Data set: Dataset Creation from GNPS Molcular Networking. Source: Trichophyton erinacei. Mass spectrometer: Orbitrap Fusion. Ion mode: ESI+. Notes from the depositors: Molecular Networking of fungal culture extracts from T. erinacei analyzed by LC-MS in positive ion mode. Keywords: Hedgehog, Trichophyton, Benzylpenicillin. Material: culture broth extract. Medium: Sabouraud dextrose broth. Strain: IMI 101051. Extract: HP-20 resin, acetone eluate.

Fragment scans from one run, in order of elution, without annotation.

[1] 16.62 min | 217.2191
200.1481 [146] / 199.2011 [999] / 190.1070 [136] / 189.1521 [681] / 175.1331 [571] / 173.1440 [288] / 172.1621 [126] / 159.1371 [807] / 157.1151 [203] / 147.1170 [779] / 145.1711 [535] / 111.0860 [162] / 109.0720 [101] / 107.0691 [150]

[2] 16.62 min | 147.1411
120.0111 [63] / 119.0761 [765] / 106.0121 [112] / 105.0711 [999] / 91.1041 [56]

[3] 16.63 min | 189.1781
161.9501 [66] / 161.1290 [561] / 148.1460 [88] / 147.1341 [999] / 134.0910 [45] / 133.0641 [749] / 119.0871 [534] / 109.0311 [66] / 107.0940 [81] / 105.0950 [104] / 95.0871 [256]

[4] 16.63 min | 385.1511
367.2931 [900] / 366.0721 [679] / 358.0691 [115] / 357.1100 [536] / 356.1841 [999] / 348.2130 [222] / 344.2310 [117] / 341.0131 [357] / 339.1950 [663] / 338.3040 [231] / 336.3061 [183] / 330.1891 [146] / 271.3191 [147] / 269.1261 [240]

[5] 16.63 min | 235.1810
218.0321 [120] / 217.1671 [999] / 207.2011 [199] / 206.1491 [81] / 199.2111 [146] / 193.1261 [394] / 190.1440 [74] / 189.1891 [293] / 179.1200 [115] / 175.1280 [381] / 165.0971 [104] / 147.1361 [331] / 145.1291 [151] / 109.0771 [196]

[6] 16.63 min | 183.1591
156.1461 [97] / 155.1541 [979] / 139.0671 [70] / 138.1571 [999] / 127.0581 [135] / 70.0581 [48]

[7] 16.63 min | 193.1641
175.1800 [999] / 166.1291 [264] / 165.1221 [212] / 164.1220 [54] / 152.1051 [144] / 151.0760 [44] / 147.0361 [55] / 138.1431 [91] / 135.0621 [48] / 133.1051 [118] / 123.9441 [42] / 119.0980 [71] / 87.0620 [41] / 70.0331 [98]

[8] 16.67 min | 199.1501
181.2151 [227] / 172.1120 [83] / 171.1100 [275] / 154.1270 [252] / 153.1451 [470] / 143.1031 [206] / 136.0691 [573] / 86.1021 [999] / 67.9341 [41]

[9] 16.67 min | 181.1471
165.0721 [52] / 154.0250 [92] / 153.1001 [999] / 136.1211 [112] / 124.1100 [47] / 113.1291 [114] / 86.1021 [531]

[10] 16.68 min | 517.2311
500.2551 [530] / 499.2630 [999] / 498.2170 [432] / 490.2131 [306] / 489.2041 [401] / 488.2891 [220] / 482.1810 [372] / 472.1190 [239] / 471.2421 [233] / 429.1221 [258] / 401.1620 [288] / 361.2501 [217] / 343.0741 [488] / 325.1831 [228]

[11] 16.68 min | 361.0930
343.0311 [136] / 317.1381 [255] / 305.0970 [53] / 287.1161 [999] / 269.1011 [818] / 243.0601 [112] / 225.1011 [568] / 224.1351 [73] / 150.0241 [74]

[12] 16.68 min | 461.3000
444.2570 [265] / 443.3000 [999] / 442.3430 [217] / 434.1871 [107] / 433.1631 [118] / 432.2251 [88] / 426.2450 [134] / 425.2920 [539] / 416.2021 [118] / 415.2320 [72] / 407.2981 [345] / 381.1551 [74] / 373.1370 [61] / 350.0921 [94]
